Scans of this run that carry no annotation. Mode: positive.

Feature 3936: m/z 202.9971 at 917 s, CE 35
(70.066 3)
(82.014 5)
(100.025 58)
(118.035 41)
(123.041 3)
(128.954 100)
(161.097 4)
(179.981 37)
(179.991 6)
(197.992 67)
(202.997 7)

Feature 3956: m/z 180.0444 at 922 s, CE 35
(56.966 68)
(97.992 24)
(116.002 62)
(134.013 100)
(139.018 6)
(152.023 28)
(157.029 10)
(174.985 13)

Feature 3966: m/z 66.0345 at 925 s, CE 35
(51.046 3)
(59.925 4)
(62.342 3)
(66.035 100)

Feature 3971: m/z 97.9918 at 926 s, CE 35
(56.966 100)

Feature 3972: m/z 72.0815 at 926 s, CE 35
(55.055 23)
(56.050 1)
(57.058 8)
(72.082 100)

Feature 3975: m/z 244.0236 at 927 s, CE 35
(84.081 6)
(100.025 43)
(118.035 31)
(128.954 13)
(131.995 6)
(139.910 5)
(148.944 9)
(163.859 6)
(179.981 43)
(197.992 100)
(202.997 13)
(221.008 20)
(226.180 14)
(233.967 6)
(238.936 12)
(238.972 7)

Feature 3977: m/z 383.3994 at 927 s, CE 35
(68.100 21)
(119.123 25)
(140.055 25)
(148.874 22)
(164.921 31)
(193.134 28)
(219.847 100)
(323.713 25)
(360.865 37)
(374.686 24)
(380.284 27)

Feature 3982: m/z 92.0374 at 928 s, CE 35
(52.019 100)
(65.027 25)
(66.022 9)
(74.061 13)

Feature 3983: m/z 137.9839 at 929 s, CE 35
(53.072 40)
(96.958 92)
(114.968 100)
(115.012 43)
(116.992 42)
(120.061 39)

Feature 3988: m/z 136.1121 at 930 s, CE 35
(121.089 2)
(136.112 100)

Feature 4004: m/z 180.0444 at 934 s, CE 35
(56.966 64)
(97.992 22)
(116.002 65)
(134.013 100)
(139.018 5)
(152.023 25)
(157.028 14)
(174.985 20)

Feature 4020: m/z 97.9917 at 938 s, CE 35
(56.966 100)

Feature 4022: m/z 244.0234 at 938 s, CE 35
(76.923 6)
(76.937 6)
(81.944 5)
(82.014 9)
(83.086 6)
(83.869 6)
(100.025 37)
(118.035 23)
(128.954 28)
(155.806 6)
(179.981 39)
(180.846 6)
(197.992 100)
(202.998 11)
(221.008 18)
(226.108 9)
(226.180 13)
(233.967 8)
(238.936 9)

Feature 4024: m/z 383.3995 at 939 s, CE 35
(70.909 40)
(80.018 54)
(80.869 42)
(96.080 46)
(163.111 43)
(193.134 71)
(216.272 100)
(216.919 50)
(280.698 43)
(333.290 44)
(349.866 54)

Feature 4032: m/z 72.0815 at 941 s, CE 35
(55.055 24)
(56.050 1)
(57.058 8)
(72.082 100)

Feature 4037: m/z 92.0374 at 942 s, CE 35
(52.019 100)
(54.957 9)
(56.408 9)
(62.604 10)
(64.688 11)
(70.329 9)
(73.355 13)
(73.573 9)
(76.521 9)

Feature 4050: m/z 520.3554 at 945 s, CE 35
(53.979 65)
(65.001 56)
(363.172 100)
(419.235 88)
(475.297 76)
(516.001 54)

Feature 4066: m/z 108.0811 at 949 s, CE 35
(60.987 2)
(74.970 2)
(80.027 2)
(108.081 100)

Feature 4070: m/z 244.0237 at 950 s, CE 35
(65.920 6)
(100.025 26)
(118.035 29)
(128.870 7)
(128.954 22)
(140.860 8)
(179.981 33)
(179.990 8)
(197.992 100)
(202.922 9)
(202.997 13)
(221.008 14)
(226.180 19)

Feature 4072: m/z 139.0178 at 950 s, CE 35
(56.966 100)
(116.002 11)
(134.013 18)
(137.161 8)

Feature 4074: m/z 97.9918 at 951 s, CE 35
(56.966 100)

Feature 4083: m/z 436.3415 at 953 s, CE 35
(128.954 88)
(149.023 57)
(159.001 50)
(196.879 45)
(220.888 100)
(281.088 54)
(393.658 45)

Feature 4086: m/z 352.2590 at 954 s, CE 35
(59.061 57)
(74.880 36)
(89.917 33)
(128.954 100)

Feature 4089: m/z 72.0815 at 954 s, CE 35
(55.055 23)
(56.050 1)
(57.058 8)
(72.082 100)

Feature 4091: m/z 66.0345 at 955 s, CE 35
(50.102 3)
(50.403 3)
(52.814 3)
(59.305 3)
(66.035 100)

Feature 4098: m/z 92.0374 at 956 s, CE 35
(52.019 100)
(65.027 14)
(67.433 10)
(67.470 14)
(72.169 11)
(73.302 11)
(73.337 14)
(74.602 10)

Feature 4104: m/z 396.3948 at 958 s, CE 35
(59.061 63)
(80.093 54)
(128.954 100)
(239.890 60)
(271.327 56)
(344.841 63)

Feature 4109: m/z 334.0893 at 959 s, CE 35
(54.918 3)
(56.966 4)
(57.035 3)
(59.904 4)
(64.949 3)
(67.975 3)
(101.898 4)
(128.954 12)
(187.028 4)
(218.792 12)
(218.805 8)
(222.912 5)
(230.272 4)
(234.995 5)
(270.048 9)
(286.043 12)
(288.058 100)
(304.052 8)
(306.068 84)
(308.885 5)
(310.917 17)
(311.074 13)
(329.085 13)

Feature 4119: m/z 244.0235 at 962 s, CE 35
(60.017 8)
(100.025 27)
(114.916 9)
(118.035 27)
(128.954 47)
(159.076 9)
(179.982 29)
(197.992 100)
(216.138 10)
(218.749 34)
(221.008 25)
(226.108 14)
(226.180 19)
(242.023 10)

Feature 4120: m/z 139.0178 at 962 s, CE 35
(56.966 100)
(64.906 8)
(80.010 7)
(80.013 8)
(97.992 15)
(116.002 17)
(134.013 15)

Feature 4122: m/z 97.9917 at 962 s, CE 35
(56.966 100)

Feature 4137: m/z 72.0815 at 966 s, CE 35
(55.055 24)
(56.050 1)
(57.058 9)
(72.081 100)

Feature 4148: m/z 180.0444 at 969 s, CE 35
(56.966 60)
(97.992 23)
(116.002 65)
(134.013 100)
(139.018 4)
(152.023 22)
(156.987 4)
(157.028 9)
(174.985 27)

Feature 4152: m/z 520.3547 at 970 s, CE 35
(57.979 46)
(65.004 65)
(80.055 54)
(86.929 52)
(251.047 98)
(307.109 74)
(363.171 100)
(513.990 62)

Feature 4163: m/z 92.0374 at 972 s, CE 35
(52.019 100)
(55.954 12)
(65.027 20)
(74.061 12)
(88.908 11)

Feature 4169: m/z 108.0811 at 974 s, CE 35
(74.051 2)
(77.980 2)
(80.014 2)
(108.081 100)

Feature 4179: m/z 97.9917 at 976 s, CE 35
(56.966 100)

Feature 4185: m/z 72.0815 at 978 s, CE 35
(53.039 1)
(55.055 24)
(56.050 1)
(57.058 9)
(72.082 100)

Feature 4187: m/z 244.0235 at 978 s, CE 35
(68.930 17)
(81.034 14)
(88.984 17)
(100.025 48)
(118.035 31)
(120.990 15)
(128.954 93)
(179.981 51)
(197.992 100)
(198.113 19)
(202.921 21)
(202.997 18)
(218.874 61)
(226.107 27)
(226.180 56)

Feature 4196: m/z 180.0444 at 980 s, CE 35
(56.966 66)
(97.992 26)
(116.002 60)
(134.013 100)
(139.018 5)
(152.023 21)
(156.987 7)
(157.029 15)
(173.950 3)
(174.985 27)

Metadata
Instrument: Q Exactive
Study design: Stable-isotope probing of natural marine microbial communities from Puget Sound seawater spiked with 13C7,15N-labelled homarine. Particulate samples were collected over a time course (0 to 96 hours) to track homarine degradation products, with unamended seawater as control.
Sample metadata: treatment: 13C7,15N-labelled homarine; material: marine particulate matter on filter; time: 24 hours; method: HILIC positive mode DDA; dose: 90 nM; latitude and longitude as deposited: 48.15 N, 123.01 W; setting: Puget Sound seawater, 8 m depth, summer
Study: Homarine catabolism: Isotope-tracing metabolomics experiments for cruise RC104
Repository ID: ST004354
